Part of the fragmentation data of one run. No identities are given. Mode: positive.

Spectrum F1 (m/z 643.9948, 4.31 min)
Peak m/z: 640.8114 439.1883 602.9880 154.0899 561.9502 377.1268 464.1744 348.0836 377.4033 640.9199 190.9428 277.9387 293.0921 613.2848 641.9498 354.9863 460.8983 183.9732 358.1905 417.1530 513.2130 517.5020
Rel. Int.: 1.00 0.83 0.78 0.76 0.74 0.72 0.70 0.67 0.65 0.65 0.61 0.61 0.61 0.61 0.61 0.59 0.59 0.54 0.54 0.54 0.54 0.54

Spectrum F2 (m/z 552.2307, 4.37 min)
Peak m/z: 529.2131 413.2380 511.2030 431.2467 395.2271 414.2357 396.2300 530.2190 531.2198 331.1584 493.1942 512.2037 432.2520 269.1086 494.0549 429.2332 172.9450 333.1942 413.1984 331.2226 439.3340 272.9966
Rel. Int.: 1.00 0.47 0.31 0.27 0.24 0.16 0.16 0.14 0.12 0.10 0.09 0.08 0.07 0.06 0.06 0.06 0.05 0.05 0.05 0.05 0.05 0.05

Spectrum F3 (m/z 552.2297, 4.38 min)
Peak m/z: 529.2170 413.2374 530.2198 431.2446 511.2025 395.2255 493.1952 414.2441 449.2508 396.2269 495.1769 201.1631 547.2136 429.2345 388.0763 552.2286 136.9220 513.2208 322.1411 486.0665 219.1315 531.2372
Rel. Int.: 1.00 0.50 0.34 0.31 0.25 0.23 0.17 0.16 0.12 0.11 0.10 0.09 0.09 0.08 0.08 0.08 0.07 0.07 0.06 0.06 0.05 0.05

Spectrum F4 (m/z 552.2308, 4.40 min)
Peak m/z: 529.2148 413.2378 511.2039 530.2153 431.2457 531.2152 493.1967 395.2299 414.2396 512.2135 415.2538 201.1663 547.2203 251.1014 432.2493 247.0178 495.2034 515.2372 447.0842 444.6813 494.1954 347.0649
Rel. Int.: 1.00 0.59 0.48 0.42 0.32 0.28 0.25 0.22 0.21 0.14 0.13 0.11 0.10 0.10 0.09 0.08 0.08 0.07 0.06 0.06 0.06 0.06

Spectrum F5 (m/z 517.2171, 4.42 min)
Peak m/z: 142.9389 515.2936 121.1004 233.1695 478.1616 349.1401 195.1453 216.1893 320.0957 326.1900 413.2379 449.1927 449.2756 156.0759 185.0085 331.0677 443.7764 502.2657 210.9078 419.2484 405.1731 87.0445
Rel. Int.: 1.00 0.10 0.10 0.09 0.09 0.09 0.08 0.08 0.08 0.08 0.07 0.07 0.07 0.07 0.07 0.07 0.07 0.07 0.06 0.06 0.06 0.06

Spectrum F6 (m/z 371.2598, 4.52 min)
Peak m/z: 355.2623 349.0045 356.2748 354.2509 212.9123 271.9348 317.9973 358.0084 353.2498 161.1253 173.1364 314.2032 201.9831 337.2560 138.0863 348.6728 169.9614 200.1668 338.0073 353.6892 237.1699 247.1744
Rel. Int.: 1.00 0.69 0.61 0.50 0.44 0.40 0.39 0.39 0.37 0.35 0.33 0.32 0.31 0.31 0.30 0.30 0.29 0.29 0.28 0.28 0.27 0.27

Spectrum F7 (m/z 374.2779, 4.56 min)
Peak m/z: 355.2642 356.2674 239.1801 374.2773 245.1558 213.1647 145.1022 254.2035 159.1162 199.1488 273.1887 337.2532 161.1315 185.1332 183.1189 240.1836 119.0868 227.1472 227.1788 157.1018 209.1369 247.1727
Rel. Int.: 1.00 0.31 0.11 0.09 0.08 0.07 0.06 0.06 0.06 0.05 0.05 0.05 0.05 0.04 0.04 0.03 0.03 0.03 0.03 0.03 0.03 0.03

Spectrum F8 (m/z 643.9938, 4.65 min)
Peak m/z: 497.6746 451.9944 590.0716 149.0105 594.9951 487.4642 147.0419 422.0207 507.6732 145.1089 353.1227 398.7889 615.9560 180.0161 248.1107 411.0021 499.2194 117.9986 110.0621 587.9182 313.1147 334.1496
Rel. Int.: 1.00 0.85 0.73 0.71 0.71 0.67 0.62 0.60 0.60 0.58 0.58 0.58 0.58 0.56 0.56 0.56 0.56 0.54 0.52 0.52 0.50 0.50

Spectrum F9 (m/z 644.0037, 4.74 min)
Peak m/z: 644.0089 641.5062 640.9985 602.0521 489.7086 395.0298 602.0151 147.0461 181.0002 199.0878 642.3869 494.2987 598.8820 623.0873 449.6790 517.2567 538.1342 177.0432 517.0417 140.0712 241.0599 601.0175
Rel. Int.: 1.00 0.13 0.10 0.06 0.05 0.05 0.05 0.05 0.05 0.05 0.05 0.04 0.04 0.04 0.04 0.04 0.04 0.04 0.04 0.04 0.04 0.04

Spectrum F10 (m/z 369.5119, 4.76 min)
Peak m/z: 360.0119 338.7370 349.0005 358.0184 333.3985 339.0117 83.0866 355.9536 311.9578 323.1265 144.0514 225.9286 271.9398 341.1652 343.6689 353.9387 99.1192 207.0208 254.9262 290.9763 357.1117 168.0020
Rel. Int.: 1.00 0.98 0.96 0.94 0.88 0.86 0.75 0.75 0.73 0.73 0.71 0.63 0.61 0.61 0.61 0.61 0.59 0.57 0.57 0.57 0.57 0.55

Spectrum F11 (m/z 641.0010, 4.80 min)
Peak m/z: 333.9613 592.5099 410.9382 271.0947 576.3721 640.9934 270.0815 273.2287 288.8371 404.9066 493.9254 326.1597 483.9927 574.6497 602.0119 99.9858 219.1418 443.9052 186.9831 357.1591 495.8785 343.2069
Rel. Int.: 1.00 1.00 0.89 0.87 0.87 0.84 0.82 0.82 0.82 0.79 0.79 0.76 0.76 0.74 0.74 0.71 0.71 0.71 0.66 0.66 0.63 0.61

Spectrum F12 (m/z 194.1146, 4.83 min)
Peak m/z: 135.0437 137.0943 111.0551 143.0476 102.9705 172.9506 190.9663
Rel. Int.: 1.00 0.17 0.16 0.15 0.14 0.12 0.12

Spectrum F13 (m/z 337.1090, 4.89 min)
Peak m/z: 337.1039 335.2150 291.0301 313.1311 184.8698 243.9410 123.1118 188.0201 298.1083 313.2195 200.0238 296.8346 105.0304 293.0157 147.0449 217.1061 275.0655 292.9375 317.1839 327.8924 275.1320 294.1353
Rel. Int.: 1.00 0.07 0.06 0.05 0.05 0.04 0.04 0.04 0.04 0.04 0.04 0.04 0.04 0.03 0.03 0.03 0.03 0.03 0.03 0.03 0.03 0.03

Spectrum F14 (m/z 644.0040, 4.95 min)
Peak m/z: 640.9925 632.8702 429.1452 385.7031 451.1332 245.0057 264.0995 602.1397 331.2240 356.2447 490.1382 193.9644 411.8673 584.0687 597.9570 118.9913 130.0453 306.9934 565.8223 482.8204 560.1946 565.9221
Rel. Int.: 1.00 0.78 0.67 0.60 0.60 0.57 0.57 0.50 0.48 0.48 0.48 0.47 0.47 0.47 0.47 0.45 0.43 0.43 0.43 0.41 0.41 0.41

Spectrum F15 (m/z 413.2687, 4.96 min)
Peak m/z: 391.1424 214.0656 190.9639 123.1165 345.0664 383.0234 207.0934 351.9572 139.0790 367.0596 307.0434 149.1287 168.0625 196.9815 234.9628 322.3714 83.0848 179.0138 357.1654 363.2146 99.9836 130.9995
Rel. Int.: 1.00 0.83 0.77 0.72 0.72 0.60 0.58 0.57 0.55 0.55 0.53 0.51 0.49 0.49 0.49 0.49 0.47 0.47 0.47 0.47 0.45 0.45

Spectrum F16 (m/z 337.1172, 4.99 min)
Peak m/z: 234.2043 283.0185 97.0374 309.1165 335.2211 190.9638 333.9812 181.0095 319.1663 95.0161 277.1454 326.1434 301.2086 206.0465 278.9902 313.2035 293.1409 304.1392 178.9106 180.1029 296.2050 323.9985
Rel. Int.: 1.00 0.38 0.34 0.34 0.33 0.32 0.30 0.29 0.29 0.28 0.27 0.27 0.26 0.25 0.25 0.24 0.23 0.23 0.21 0.21 0.21 0.21

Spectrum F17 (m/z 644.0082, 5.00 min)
Peak m/z: 644.0085 602.0216 545.3129 131.0105 311.9364 598.0812 310.1315 571.2405 513.6981 566.9347 511.2532 552.6578 589.1416 615.6510 557.5045 340.8758 103.0535 164.9801 480.9692 505.2464 265.9476 543.2302
Rel. Int.: 1.00 0.11 0.07 0.07 0.06 0.06 0.06 0.06 0.06 0.06 0.05 0.05 0.05 0.05 0.05 0.05 0.05 0.05 0.05 0.05 0.05 0.05

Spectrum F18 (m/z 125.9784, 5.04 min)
Peak m/z: 84.9585 102.9691 120.0270 120.9869
Rel. Int.: 1.00 0.13 0.08 0.06

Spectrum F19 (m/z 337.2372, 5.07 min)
Peak m/z: 137.1219 260.9688 161.0802 188.0722 311.1902 265.1307 233.1615 288.8830 301.9352 174.9002 175.0009 293.1291 313.1687 278.2495 85.0966 277.0568 267.2218 184.0749 223.0091
Rel. Int.: 1.00 1.00 0.90 0.90 0.90 0.87 0.84 0.84 0.84 0.81 0.81 0.81 0.74 0.71 0.65 0.58 0.55 0.52 0.52

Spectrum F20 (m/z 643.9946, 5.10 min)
Peak m/z: 213.9757 633.0030 641.0043 641.3304 434.1528 562.9203 200.0858 256.0798 521.0349 208.0671 280.1147 401.2381 640.3044 295.8684 529.0108 227.9557 432.2001 603.0323 357.1440 417.0840 582.0295 81.0696
Rel. Int.: 1.00 1.00 0.95 0.92 0.85 0.82 0.80 0.80 0.80 0.78 0.75 0.75 0.75 0.72 0.70 0.67 0.67 0.67 0.65 0.65 0.65 0.62

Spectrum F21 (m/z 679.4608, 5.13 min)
Peak m/z: 679.4637 538.5328 184.0770 546.7251 111.0833 233.1645 330.9699 573.7254 478.2567 337.0974 549.2710 243.9794 622.0248 602.0311 371.3063 377.2682 619.9618 677.4275 519.9744 82.9385 546.8605 642.4184
Rel. Int.: 1.00 0.05 0.03 0.03 0.03 0.03 0.03 0.03 0.03 0.03 0.03 0.02 0.02 0.02 0.02 0.02 0.02 0.02 0.02 0.02 0.02 0.02

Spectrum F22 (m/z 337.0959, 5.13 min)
Peak m/z: 215.1659 331.2188 265.0536 335.2240 324.1359 301.1374 276.9042 331.0006 308.6891 312.0418 277.9197 335.1269 229.0533 330.8936 149.0629 268.9626 302.8882 302.0364 125.0804 239.1077 95.0831 243.0295
Rel. Int.: 1.00 0.96 0.93 0.78 0.76 0.74 0.72 0.72 0.67 0.67 0.65 0.65 0.56 0.56 0.54 0.52 0.48 0.43 0.41 0.41 0.37 0.37

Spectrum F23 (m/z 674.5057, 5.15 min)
Peak m/z: 184.0746 538.5105 536.1402 437.0624 493.0007 175.1406 301.0277 591.9789 116.0285 164.9127 414.1256 464.5243 484.1193 497.9597 522.0084 670.9290 331.2613 406.0571 642.5248 173.1154 207.0414 506.7797
Rel. Int.: 1.00 0.78 0.76 0.71 0.69 0.67 0.64 0.62 0.58 0.58 0.58 0.58 0.58 0.58 0.58 0.58 0.56 0.56 0.56 0.53 0.53 0.53

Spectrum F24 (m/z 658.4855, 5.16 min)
Peak m/z: 117.0915 175.1340 291.2155 118.0910 233.1738 191.0336 614.6162 277.0655 577.8268 99.0839 612.1833 613.3293 640.9800 137.0489 315.9800 399.2056 516.6254 355.2667 334.6594 357.0302 386.1572 303.1101
Rel. Int.: 1.00 0.50 0.24 0.17 0.14 0.09 0.09 0.08 0.08 0.07 0.07 0.07 0.07 0.07 0.07 0.07 0.07 0.06 0.06 0.06 0.06 0.06

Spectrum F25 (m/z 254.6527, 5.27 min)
Peak m/z: 234.1389 225.1347 184.0930 233.1340 197.1000 204.0849 99.9876 215.1265 237.1441 246.1533 177.0894 206.1142 135.1197 200.0948 109.0988 196.1032 150.0594 134.1102 178.0910 191.1023 143.0659 168.0967
Rel. Int.: 1.00 0.62 0.27 0.21 0.16 0.14 0.13 0.13 0.13 0.12 0.12 0.12 0.11 0.11 0.11 0.10 0.10 0.09 0.09 0.09 0.09 0.09

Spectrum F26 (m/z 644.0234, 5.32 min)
Peak m/z: 641.0035 372.8092 622.0308 281.0502 573.1434 356.9845 574.0482 605.5140 609.3381 642.3971 592.2636 337.0001 511.0942 244.8669 299.2588 413.0369 612.6573 266.1769 543.9870 628.5500 289.0995 376.1097
Rel. Int.: 1.00 0.44 0.41 0.38 0.38 0.33 0.33 0.33 0.33 0.33 0.32 0.31 0.31 0.29 0.29 0.29 0.29 0.28 0.28 0.28 0.27 0.26

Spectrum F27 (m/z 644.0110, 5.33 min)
Peak m/z: 644.0112 469.2684 640.9915 552.9968 213.7865 575.0958 250.1580 299.0343 568.8366 196.9846 565.2230 588.1857 406.9941 526.0260 317.0638 335.3230 371.1232 637.0531 286.9940 311.9477 251.0805 497.4395
Rel. Int.: 1.00 0.07 0.07 0.07 0.07 0.07 0.06 0.06 0.06 0.05 0.05 0.05 0.05 0.05 0.05 0.05 0.05 0.05 0.05 0.05 0.04 0.04

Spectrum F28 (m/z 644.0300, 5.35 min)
Peak m/z: 508.1009 451.1847 603.0213 641.0244 504.3148 576.7942 641.3286 477.4886 537.1147 552.0957 566.0336 625.9994 124.0182 227.0883 583.0898 600.0302 396.2261 636.0234 159.0086 313.1493 641.2804 122.0685
Rel. Int.: 1.00 0.80 0.70 0.70 0.66 0.66 0.62 0.60 0.60 0.58 0.58 0.58 0.56 0.56 0.56 0.56 0.54 0.54 0.52 0.52 0.52 0.50

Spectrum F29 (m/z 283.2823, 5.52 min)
Peak m/z: 283.2841 264.2747 252.2713 111.0804 281.1037 238.0672 270.9681 147.1203 222.2289 210.2287 95.0853 132.9987 96.0796 184.2041 192.9145 253.2744 86.0577 259.8958 242.9216 207.1049 110.0997 243.1266
Rel. Int.: 1.00 0.41 0.29 0.23 0.23 0.19 0.19 0.19 0.19 0.17 0.17 0.17 0.16 0.16 0.16 0.16 0.16 0.16 0.15 0.14 0.14 0.13

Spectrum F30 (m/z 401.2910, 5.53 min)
Peak m/z: 401.2859 399.3156 115.9640 357.0150 264.0676 369.9964 319.1981 133.9718 247.9391 337.2009 203.0285 378.9932 137.0034 212.9168 260.9993 325.9903 391.2213 118.9197 207.0967 345.4200 253.9479 359.0049
Rel. Int.: 1.00 0.18 0.16 0.15 0.12 0.12 0.11 0.11 0.11 0.09 0.09 0.09 0.08 0.08 0.08 0.08 0.08 0.08 0.08 0.08 0.08 0.07

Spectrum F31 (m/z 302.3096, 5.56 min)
Peak m/z: 282.2799 283.2827 302.3053 284.2956 252.2719 95.0858 285.2950 264.2755 254.2749 266.2780 81.0711 107.0854 259.0591 281.8167 300.2890 244.9143 111.1173 249.2565 265.2684 282.8469 286.1956 300.3340
Rel. Int.: 1.00 0.29 0.23 0.21 0.08 0.08 0.08 0.05 0.04 0.03 0.02 0.02 0.02 0.02 0.02 0.02 0.02 0.02 0.02 0.02 0.01 0.01

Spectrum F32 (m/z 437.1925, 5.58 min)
Peak m/z: 299.2579 300.2591 379.2286 216.0690 268.2581 395.0331 328.2011 85.1015 365.2393 341.0881 103.0795 331.2167 286.0694 216.0195 214.9971 404.4853 138.0515 348.1726 422.2750 140.0758 230.0176 374.8701
Rel. Int.: 1.00 0.26 0.20 0.14 0.14 0.13 0.12 0.11 0.11 0.10 0.10 0.10 0.09 0.09 0.09 0.09 0.08 0.08 0.08 0.08 0.08 0.08

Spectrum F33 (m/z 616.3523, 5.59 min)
Peak m/z: 245.9382 246.9234 540.0101 287.9516 267.9442 477.9854 204.9698 247.9352 413.9790 269.9328 455.9916 212.9161 125.9895 285.9509 244.9279 331.9562 475.9934 393.9720 351.9590 254.9296 265.9419 349.9642
Rel. Int.: 1.00 0.81 0.77 0.75 0.57 0.57 0.52 0.49 0.48 0.47 0.44 0.42 0.40 0.40 0.38 0.38 0.38 0.38 0.35 0.32 0.31 0.30

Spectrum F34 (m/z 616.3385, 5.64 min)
Peak m/z: 540.0074 245.9393 247.9309 475.9948 393.9694 246.9227 289.9456 290.9292 351.9648 455.9892 212.9164 243.9434 287.9474 558.0157 267.9442 244.9262 477.9918 227.9269 331.9535 204.9747 248.9218 254.9313
Rel. Int.: 1.00 0.63 0.56 0.54 0.52 0.49 0.48 0.45 0.44 0.42 0.39 0.36 0.36 0.35 0.31 0.30 0.29 0.28 0.26 0.25 0.23 0.22

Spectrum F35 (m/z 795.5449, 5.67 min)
Peak m/z: 795.5437 142.9402 729.9357 320.0242 367.1356 525.2695 568.0615 792.9666 497.3048 652.7245 231.1367 562.7379 155.0145 184.0713 502.0096 301.8628 431.1598 308.9353 526.2916 560.1663 348.2408 398.0547
Rel. Int.: 1.00 0.04 0.03 0.03 0.03 0.03 0.03 0.03 0.03 0.03 0.03 0.03 0.03 0.03 0.03 0.03 0.02 0.02 0.02 0.02 0.02 0.02

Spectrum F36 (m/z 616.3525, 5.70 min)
Peak m/z: 393.9713 245.9365 246.9212 540.0074 247.9323 274.9324 313.2744 212.9171 329.9577 331.9579 333.9472 558.0181 616.3445 204.9753 455.9868 269.9379 475.9996 289.9433 287.9458 415.9703 188.0918 268.9240
Rel. Int.: 1.00 0.81 0.77 0.76 0.63 0.62 0.56 0.54 0.50 0.47 0.41 0.38 0.38 0.37 0.36 0.35 0.35 0.32 0.28 0.28 0.27 0.27

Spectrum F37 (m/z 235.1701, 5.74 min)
Peak m/z: 235.1722 99.9870 179.1031 180.1120 229.9976 160.1164 213.0864 97.9956 161.0160 221.1490 219.1382
Rel. Int.: 1.00 0.14 0.13 0.12 0.10 0.10 0.10 0.09 0.09 0.08 0.07

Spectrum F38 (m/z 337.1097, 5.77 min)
Peak m/z: 337.1059 335.2280 335.1976 133.0681 277.2172 128.1140 158.9957 331.2200 174.9664 262.2531 278.1479 299.1653 329.1676 266.0926 187.0500
Rel. Int.: 1.00 0.08 0.07 0.07 0.07 0.06 0.05 0.05 0.05 0.05 0.04 0.04 0.04 0.04 0.03

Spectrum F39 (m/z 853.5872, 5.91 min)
Peak m/z: 853.5804 184.0735 328.1597 492.7487 495.1821 594.9526 736.3552 686.4698 771.6647 567.1674 614.6797 662.2183 339.9115 404.1697 523.1569 743.1356 845.0170 666.2794 739.4855 353.1898 566.1801 678.9932
Rel. Int.: 1.00 0.12 0.09 0.08 0.08 0.08 0.08 0.07 0.07 0.07 0.07 0.07 0.06 0.06 0.06 0.06 0.06 0.06 0.06 0.06 0.06 0.06

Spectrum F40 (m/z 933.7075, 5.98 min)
Peak m/z: 635.4560 355.2166 337.2061 636.4590 356.2199 338.2099 637.4619 261.1029 343.2217 243.0926 373.2262 357.2221 319.1988 374.2269 635.5328 638.4672 639.4553 225.0820 636.4056 320.2007 339.2083 635.3067
Rel. Int.: 1.00 0.88 0.53 0.38 0.17 0.12 0.12 0.09 0.09 0.06 0.06 0.06 0.05 0.04 0.04 0.03 0.03 0.02 0.02 0.02 0.02 0.02

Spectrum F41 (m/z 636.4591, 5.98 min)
Peak m/z: 355.2159 337.2065 636.4620 356.2200 261.1046 338.2113 319.1922 373.2189 343.2223 243.0921 357.2202 337.1090 342.1959 353.1788 339.2079 337.1579 378.2335 316.3511 320.2025 452.6555 344.2323 321.2566
Rel. Int.: 1.00 0.67 0.26 0.24 0.15 0.15 0.11 0.05 0.04 0.04 0.04 0.03 0.03 0.03 0.03 0.03 0.03 0.02 0.02 0.02 0.02 0.02

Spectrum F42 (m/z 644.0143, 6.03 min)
Peak m/z: 644.0142 207.0050 281.0428 598.3051 317.0614 345.2511 213.9635 357.7127 496.2546 499.9923 577.5937 605.6111 481.2059 575.3207 454.6684 303.9989 367.3264 540.2828 147.0557 405.2026 147.0763 506.0533
Rel. Int.: 1.00 0.15 0.13 0.13 0.10 0.10 0.10 0.10 0.10 0.09 0.09 0.09 0.08 0.08 0.08 0.07 0.07 0.07 0.07 0.07 0.07 0.07

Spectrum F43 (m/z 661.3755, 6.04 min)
Peak m/z: 661.3838 547.1950 479.2325 397.2695 127.1119 389.1818 492.7202 282.1169 309.1740 593.4976 622.6115 291.1705 597.3177 201.0738 152.9358 319.2230 525.0914 242.8718 252.9281 310.9238 314.2814 372.6697
Rel. Int.: 1.00 0.08 0.06 0.06 0.06 0.06 0.06 0.06 0.06 0.06 0.06 0.05 0.05 0.05 0.05 0.05 0.05 0.05 0.05 0.05 0.05 0.05

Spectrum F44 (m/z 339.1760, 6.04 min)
Peak m/z: 337.1025 339.1734 337.2132 320.3151 250.8749 151.1491 140.9925 156.0080 307.7148 121.0668 187.0859 123.0197 301.0592 195.0363 300.9219 128.9544 171.0417 251.0191 259.2108 159.9748 177.0108 195.0161
Rel. Int.: 1.00 0.37 0.11 0.09 0.08 0.07 0.07 0.07 0.07 0.07 0.06 0.06 0.06 0.06 0.05 0.05 0.05 0.05 0.05 0.05 0.05 0.05

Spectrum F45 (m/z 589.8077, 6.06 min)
Peak m/z: 301.1585 180.1004 343.1657 344.1763 302.1549 311.1911 361.1741 75.0452 437.2472 301.0878 547.1437 303.1776 412.3778 516.7798 274.1069 550.0792 181.1054 274.1738 299.0854 311.3109 540.9808 212.1278
Rel. Int.: 1.00 0.28 0.23 0.20 0.14 0.12 0.10 0.09 0.09 0.09 0.09 0.08 0.08 0.08 0.08 0.08 0.08 0.08 0.08 0.08 0.08 0.07

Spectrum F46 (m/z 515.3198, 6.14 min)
Peak m/z: 515.3230 104.1078 459.2420 313.2681 512.3217 150.0879 121.0675 373.0842 470.0166 410.1324 472.0306 313.2166 413.1922 511.3073 217.1971 457.3475 434.2130 133.1052 156.9992 501.2947 480.5317 437.3517
Rel. Int.: 1.00 0.18 0.15 0.10 0.08 0.08 0.07 0.07 0.07 0.07 0.07 0.07 0.07 0.07 0.06 0.06 0.06 0.06 0.06 0.06 0.05 0.05

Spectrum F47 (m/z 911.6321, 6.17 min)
Peak m/z: 911.6286 86.0971 741.5987 656.7973 710.3967 749.0700 104.1045 163.1439 419.1125 609.8708 910.0164 513.3083 899.7869 465.3309 652.3177 547.2180 750.2900 867.2800 589.6316 697.0015 726.3558 856.4698
Rel. Int.: 1.00 0.12 0.10 0.09 0.09 0.09 0.08 0.08 0.08 0.08 0.08 0.08 0.08 0.07 0.07 0.07 0.07 0.07 0.07 0.07 0.07 0.07

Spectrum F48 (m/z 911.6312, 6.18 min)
Peak m/z: 911.6271 518.3189 231.1278 136.0650 900.0735 850.0176 384.2699 497.7236 649.1017 807.1213 223.1031 820.1472 910.0848 290.1245 291.0479 695.3705 460.2834 477.2793 627.3183 729.3904 117.9997 164.0698
Rel. Int.: 1.00 0.11 0.10 0.08 0.08 0.08 0.08 0.08 0.08 0.08 0.07 0.07 0.07 0.07 0.07 0.07 0.07 0.07 0.07 0.07 0.07 0.07

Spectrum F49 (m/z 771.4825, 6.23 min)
Peak m/z: 771.4918 102.0695 243.0282 184.0764 769.6416 552.3329 733.7214 768.0624 243.1206 223.1435 464.5239 485.9573 221.1378 610.3421 717.4200 476.2412 193.0076 395.1437 370.1631 549.3613 762.4299 113.0585
Rel. Int.: 1.00 0.12 0.11 0.09 0.09 0.09 0.08 0.08 0.08 0.08 0.08 0.08 0.07 0.07 0.07 0.07 0.06 0.06 0.06 0.06 0.06 0.06

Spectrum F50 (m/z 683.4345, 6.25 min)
Peak m/z: 683.4336 539.5234 540.5306 445.6824 199.1017 215.0932 322.2249 308.2977 663.0944 185.0473 293.2055 519.1806 552.0527 208.9760 665.0259 429.5012 476.2563 538.5141 227.1249 242.2840 518.7016 597.3461
Rel. Int.: 1.00 0.11 0.06 0.04 0.04 0.04 0.04 0.04 0.04 0.04 0.04 0.04 0.04 0.04 0.04 0.03 0.03 0.03 0.03 0.03 0.03 0.03

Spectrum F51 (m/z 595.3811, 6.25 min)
Peak m/z: 595.3821 339.2881 186.0922 230.1070 302.1590 243.1191 330.1681 303.1641 426.2422 464.0584 540.5154 555.4874 305.1530 119.0840 404.6825 509.2737 271.1632 121.0252 163.0414 181.1045 213.0181 310.1875
Rel. Int.: 1.00 0.10 0.08 0.08 0.07 0.07 0.07 0.07 0.06 0.06 0.06 0.06 0.05 0.05 0.05 0.05 0.05 0.05 0.05 0.05 0.05 0.05

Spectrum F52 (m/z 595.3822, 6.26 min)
Peak m/z: 595.3824 243.1281 343.1665 509.2721 302.1635 104.1065 147.1195 231.0104 260.9900 427.8235 317.2037 367.0621 274.2084 303.1664 475.3051 173.0258 350.9444 401.0725 154.9323 201.1454 339.2893 121.0991
Rel. Int.: 1.00 0.06 0.06 0.05 0.04 0.04 0.03 0.03 0.03 0.03 0.03 0.03 0.03 0.03 0.03 0.03 0.03 0.03 0.03 0.03 0.03 0.03

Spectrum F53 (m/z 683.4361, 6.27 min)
Peak m/z: 683.4365 538.5270 597.3322 680.5497 156.0726 638.2534 231.0638 637.0347 371.1828 539.5079 205.0705 232.0475 586.7120 623.0285 259.1036 294.2361 497.8165 665.0323 622.0341 228.9502 657.6325 270.8899
Rel. Int.: 1.00 0.11 0.06 0.06 0.05 0.05 0.05 0.05 0.05 0.05 0.04 0.04 0.04 0.04 0.04 0.04 0.04 0.04 0.04 0.03 0.03 0.03

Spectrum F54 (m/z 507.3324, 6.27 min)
Peak m/z: 507.3267 156.9938 140.0673 142.0294 290.9002 494.4441 410.8850 428.9533 368.2973 427.1726 131.0004 255.1246 368.9520 505.3643 415.2449 174.8830 229.0635 291.2118 136.0777 208.9726 304.1108 312.7525
Rel. Int.: 1.00 0.13 0.08 0.06 0.06 0.06 0.06 0.06 0.06 0.06 0.06 0.05 0.05 0.05 0.05 0.05 0.05 0.05 0.05 0.04 0.04 0.04

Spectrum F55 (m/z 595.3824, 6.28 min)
Peak m/z: 595.3835 339.2900 175.0235 593.3393 207.0991 226.9582 302.1484 506.2326 419.2943 581.8094 592.3511 145.1030 256.1602 305.1866 225.0103 344.1585 484.5198 212.1628 232.0943 464.0147 531.1345 172.0346
Rel. Int.: 1.00 0.04 0.03 0.03 0.03 0.02 0.02 0.02 0.02 0.02 0.02 0.02 0.02 0.02 0.02 0.02 0.02 0.02 0.02 0.02 0.02 0.02

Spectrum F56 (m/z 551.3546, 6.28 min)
Peak m/z: 551.3589 465.2479 268.1228 425.1531 407.0288 99.0798 477.3040 156.0766 327.0538 463.2026 476.7164 376.8811 191.1112 472.1664 478.2503 424.7133 128.1521 300.9096 346.2422 491.1308 196.9767 334.9961
Rel. Int.: 1.00 0.06 0.04 0.04 0.04 0.03 0.03 0.03 0.03 0.03 0.03 0.03 0.03 0.03 0.03 0.03 0.03 0.03 0.03 0.02 0.02 0.02

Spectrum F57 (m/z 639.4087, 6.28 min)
Peak m/z: 639.4087 342.2197 305.7825 637.2659 135.0349 553.2031 637.1913 140.0736 363.1526 119.0868 358.2382 635.9141 199.9818 339.2179 243.1232 392.1595 596.0191 127.0390 309.1636 355.1879 402.3813 482.1653
Rel. Int.: 1.00 0.06 0.05 0.05 0.05 0.05 0.05 0.05 0.05 0.04 0.04 0.04 0.04 0.04 0.04 0.04 0.04 0.04 0.04 0.04 0.04 0.03

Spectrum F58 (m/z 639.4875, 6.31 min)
Peak m/z: 639.4875 357.2333 339.2222 375.2426 321.2102 340.2255 358.2371 376.2466 341.2278 359.2318 361.2329 322.2209 337.0986 345.2401 338.1501 238.8110 340.1456 207.1133 380.2505 343.2120 399.2635 337.2457
Rel. Int.: 1.00 0.92 0.81 0.29 0.23 0.20 0.20 0.11 0.03 0.03 0.02 0.02 0.02 0.01 0.01 0.01 0.01 0.01 0.01 0.01 0.01 0.01

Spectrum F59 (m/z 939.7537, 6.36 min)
Peak m/z: 639.4886 640.4919 357.2322 339.2220 375.2427 641.4955 345.2400 340.2253 321.2120 358.2362 376.2487 643.4811 642.4916 359.2308 645.5050 640.3994
Rel. Int.: 1.00 0.42 0.28 0.24 0.13 0.09 0.07 0.06 0.05 0.05 0.02 0.01 0.01 0.01 0.01 0.01

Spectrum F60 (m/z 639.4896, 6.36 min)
Peak m/z: 339.2214 357.2333 639.4879 375.2446 321.2108 340.2261 358.2354 376.2464 341.2310 359.2394 322.2143 337.1070 377.2435 338.1085 380.2545 203.0619 339.0643 361.2302 344.9265 339.1259 102.9606 209.1014
Rel. Int.: 1.00 0.94 0.83 0.41 0.22 0.18 0.13 0.09 0.03 0.03 0.03 0.02 0.02 0.02 0.02 0.02 0.02 0.02 0.01 0.01 0.01 0.01

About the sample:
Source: Homo sapiens
Acquired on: impact
Sample: extract: ethanol-water (9:1); time: day 18; material: feces; method: C18 reverse phase, ESI positive, Maxis Impact HD; clinical group: healthy
Title: Malawi Legume Study
